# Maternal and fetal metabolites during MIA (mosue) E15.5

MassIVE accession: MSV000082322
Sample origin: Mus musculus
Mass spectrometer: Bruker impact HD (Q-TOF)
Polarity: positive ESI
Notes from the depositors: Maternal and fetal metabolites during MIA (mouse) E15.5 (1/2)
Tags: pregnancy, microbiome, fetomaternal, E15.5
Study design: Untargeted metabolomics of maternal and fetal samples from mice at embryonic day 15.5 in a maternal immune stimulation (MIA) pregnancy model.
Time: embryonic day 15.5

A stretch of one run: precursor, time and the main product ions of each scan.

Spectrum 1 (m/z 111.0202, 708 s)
mz,intensity
88.003,48
89.010,59
97.009,68
100.013,100
106.014,39
107.008,35
109.022,51

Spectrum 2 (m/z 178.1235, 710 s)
mz,intensity
91.054,8
101.096,9
119.049,19
120.056,12
135.087,9
178.124,100

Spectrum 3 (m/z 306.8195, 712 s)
mz,intensity
80.947,29
90.973,7
91.054,8
118.975,8
140.906,19
228.117,7
247.099,9
275.203,9
305.157,100
305.300,8

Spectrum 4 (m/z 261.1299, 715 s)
mz,intensity
220.864,4
229.028,3
251.905,6
259.082,4
259.114,10
261.129,100

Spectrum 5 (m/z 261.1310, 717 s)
mz,intensity
80.947,17
90.966,5
91.970,5
101.076,5
170.992,6
232.081,5
238.011,6
243.887,6
259.110,13
261.131,100

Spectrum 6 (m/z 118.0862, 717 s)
mz,intensity
113.970,7
118.085,100

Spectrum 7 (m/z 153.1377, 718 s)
mz,intensity
94.899,5
153.137,100

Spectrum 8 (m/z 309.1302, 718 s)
mz,intensity
82.945,34
107.965,10
124.087,8
140.906,19
150.995,11
188.947,13
197.046,9
255.111,13
266.776,8
309.134,100

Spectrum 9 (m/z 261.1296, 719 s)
mz,intensity
150.925,4
194.004,4
201.161,5
215.888,4
217.163,7
220.175,3
239.096,2
245.071,3
261.129,100

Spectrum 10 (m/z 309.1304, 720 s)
mz,intensity
140.902,21
170.967,9
234.980,11
251.122,9
266.207,11
274.073,15
287.155,10
307.109,19
307.161,13
309.132,100

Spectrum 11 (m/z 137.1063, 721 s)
mz,intensity
76.932,7
79.020,10
98.065,12
118.953,15
137.106,100

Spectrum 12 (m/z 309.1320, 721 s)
mz,intensity
80.947,10
82.945,8
138.906,9
172.207,8
173.077,9
188.040,11
244.087,11
247.051,8
278.804,12
309.128,100

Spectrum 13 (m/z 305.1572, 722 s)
mz,intensity
80.947,14
90.976,6
138.910,9
212.242,23
246.159,6
258.004,7
266.002,7
303.098,6
303.143,14
305.160,100

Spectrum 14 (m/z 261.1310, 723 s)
mz,intensity
175.067,3
184.888,5
202.048,2
204.107,5
215.158,6
238.885,3
243.889,5
259.115,2
261.129,100

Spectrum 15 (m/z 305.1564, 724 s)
mz,intensity
80.946,18
151.008,11
162.904,9
180.876,8
212.236,9
238.211,9
246.132,11
282.040,9
303.138,21
305.156,100

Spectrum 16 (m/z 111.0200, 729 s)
mz,intensity
88.005,100
97.011,68
106.018,12
109.019,17

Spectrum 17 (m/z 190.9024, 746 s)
mz,intensity
104.009,73
107.058,34
108.090,41
123.974,34
133.064,32
149.036,34
156.177,41
159.086,30
167.964,41
190.906,100

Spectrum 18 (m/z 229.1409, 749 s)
mz,intensity
80.050,5
146.072,3
149.057,4
150.948,5
163.965,8
165.961,3
188.905,5
189.112,3
206.927,3
229.141,100

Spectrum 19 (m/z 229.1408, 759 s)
mz,intensity
108.043,5
147.091,5
161.100,9
163.968,5
165.970,4
186.976,14
204.994,8
214.093,5
214.152,5
229.142,100

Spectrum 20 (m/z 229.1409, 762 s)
mz,intensity
114.957,7
118.970,7
119.980,5
129.973,5
131.961,5
136.956,6
163.961,12
189.112,5
190.098,5
229.141,100

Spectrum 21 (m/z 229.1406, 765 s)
mz,intensity
119.979,3
120.968,3
142.993,2
145.951,2
156.983,2
173.071,2
186.979,2
189.111,2
211.112,2
229.141,100

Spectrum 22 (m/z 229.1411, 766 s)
mz,intensity
80.946,4
119.975,8
134.963,4
141.984,4
156.980,4
163.964,7
181.973,3
189.139,3
200.974,5
229.141,100

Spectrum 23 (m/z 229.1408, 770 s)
mz,intensity
118.966,3
140.959,4
159.973,5
165.961,6
186.978,6
187.057,7
204.993,4
229.140,100

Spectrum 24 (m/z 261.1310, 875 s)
mz,intensity
135.097,4
180.112,4
189.088,3
194.124,6
215.073,5
259.116,11
261.132,100

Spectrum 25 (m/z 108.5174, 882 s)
mz,intensity
79.001,25
86.007,24
97.014,21
98.014,100
102.946,25
106.015,26

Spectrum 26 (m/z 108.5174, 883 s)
mz,intensity
89.006,31
92.947,17
96.011,32
97.950,44
98.014,68
106.016,100

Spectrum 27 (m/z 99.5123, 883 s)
mz,intensity
74.936,5
78.997,4
87.006,2
88.005,39
89.000,2
90.089,3
92.950,4
96.009,3
97.010,100

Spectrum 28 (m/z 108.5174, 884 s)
mz,intensity
97.007,16
98.014,100
98.952,14

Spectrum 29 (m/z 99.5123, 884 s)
mz,intensity
78.999,8
84.001,4
87.003,4
87.968,5
88.004,44
89.003,6
92.947,4
96.013,4
97.010,100
98.009,28

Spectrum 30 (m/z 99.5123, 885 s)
mz,intensity
74.937,6
78.998,4
87.004,7
88.003,40
89.002,7
92.949,3
96.009,2
97.009,100
98.007,13

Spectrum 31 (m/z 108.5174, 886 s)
mz,intensity
86.006,31
87.004,43
88.006,19
93.075,8
95.009,10
96.010,31
97.008,7
98.014,100
105.021,9
106.013,34

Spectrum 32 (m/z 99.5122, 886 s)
mz,intensity
74.937,3
79.000,6
87.004,25
88.004,35
89.002,4
96.009,27
97.009,100
98.007,12

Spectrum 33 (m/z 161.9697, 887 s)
mz,intensity
115.965,24
116.972,22
117.979,100
119.973,10
127.975,21
133.977,24
134.981,11
142.963,11
143.957,24
161.969,62

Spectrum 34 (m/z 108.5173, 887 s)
mz,intensity
77.002,5
86.007,18
87.003,51
88.005,7
95.011,18
96.010,34
97.009,7
98.013,100
105.016,11
106.016,6

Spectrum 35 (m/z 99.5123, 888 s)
mz,intensity
77.999,3
79.000,4
87.004,83
88.004,30
89.001,3
90.949,5
92.949,6
96.009,58
97.009,100
98.007,14

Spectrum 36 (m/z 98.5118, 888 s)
mz,intensity
77.998,5
87.004,89
88.004,4
95.009,14
96.009,100
97.010,17

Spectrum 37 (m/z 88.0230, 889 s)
mz,intensity
77.000,28
77.020,41
77.998,25
86.006,100
86.024,37
86.122,38

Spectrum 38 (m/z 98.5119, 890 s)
mz,intensity
86.008,4
87.004,95
90.949,4
95.012,3
96.009,100
97.010,6

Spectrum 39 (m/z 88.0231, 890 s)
mz,intensity
77.000,24
86.007,100
88.024,11

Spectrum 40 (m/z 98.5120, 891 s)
mz,intensity
77.999,9
86.007,10
87.004,86
88.025,3
88.950,2
90.948,2
95.011,10
96.009,100
97.009,5

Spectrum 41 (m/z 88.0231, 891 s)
mz,intensity
77.003,20
77.996,15
85.014,10
85.956,6
86.005,100

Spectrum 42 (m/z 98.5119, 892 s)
mz,intensity
78.000,4
86.009,7
86.931,2
87.004,96
90.947,7
95.011,8
96.010,100
97.010,5

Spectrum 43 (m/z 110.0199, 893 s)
mz,intensity
77.998,7
86.006,9
87.004,100
90.947,4
95.011,8
96.009,78
98.014,7
99.013,31
99.948,5
105.014,8

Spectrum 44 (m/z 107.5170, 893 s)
mz,intensity
84.013,19
86.007,67
87.005,29
90.901,11
93.020,100
95.011,74
96.008,16
97.950,26
104.011,15
105.028,18

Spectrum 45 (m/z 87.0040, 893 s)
mz,intensity
77.997,12
85.005,10
87.004,100

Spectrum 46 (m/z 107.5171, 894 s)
mz,intensity
75.011,45
82.984,8
86.004,52
87.001,23
88.930,24
92.955,12
93.021,100
94.023,21
97.954,15
99.010,20

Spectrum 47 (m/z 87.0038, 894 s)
mz,intensity
77.998,18
84.015,33
87.004,100

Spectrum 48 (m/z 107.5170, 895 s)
mz,intensity
75.010,26
76.999,43
86.006,46
87.004,22
88.952,18
93.022,100
95.017,21
96.009,62
97.953,36
105.017,25

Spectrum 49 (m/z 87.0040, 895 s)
mz,intensity
84.014,16
84.518,9
87.003,100

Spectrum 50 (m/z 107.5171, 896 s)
mz,intensity
77.002,13
82.981,16
84.009,13
86.009,38
87.002,15
93.021,100
95.010,34
96.008,19
105.010,23
105.030,12

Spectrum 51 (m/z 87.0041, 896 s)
mz,intensity
82.557,9
82.620,7
84.015,45
87.003,100

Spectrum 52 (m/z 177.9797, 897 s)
mz,intensity
115.981,38
119.047,34
131.005,71
132.959,28
134.955,100
142.966,32
152.966,34
158.964,57
167.021,91
177.976,49

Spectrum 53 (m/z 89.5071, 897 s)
mz,intensity
77.998,7
86.006,8
87.004,100

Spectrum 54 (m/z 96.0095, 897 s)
mz,intensity
77.022,6
78.001,9
81.938,4
83.042,4
86.007,33
87.004,100
88.952,5
90.948,23
94.066,5
96.010,73

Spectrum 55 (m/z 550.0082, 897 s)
mz,intensity
115.960,6
133.971,12
525.988,8
526.993,80
527.497,18
527.995,7
537.503,11
538.501,100
538.999,20
539.505,9

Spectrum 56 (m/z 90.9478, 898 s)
mz,intensity
78.000,6
87.004,100
88.952,2
90.949,20

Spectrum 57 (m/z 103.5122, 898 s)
mz,intensity
79.018,54
81.022,23
84.958,45
88.024,100
91.022,8
97.031,30
97.973,42
99.026,15
99.947,17
100.005,16

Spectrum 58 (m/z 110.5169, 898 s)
mz,intensity
77.999,5
86.006,8
87.004,100
90.948,7
95.012,5
96.009,51
97.010,6
99.014,13
99.949,10
105.014,5

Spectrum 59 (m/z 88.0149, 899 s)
mz,intensity
74.940,60
77.003,100
77.999,97
81.939,72
85.947,28
85.972,40
85.992,34
86.071,37

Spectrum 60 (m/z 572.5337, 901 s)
mz,intensity
187.997,64
367.124,51
462.950,51
526.512,100
535.513,72
537.001,47
539.493,74
540.441,46
543.493,57
548.501,52
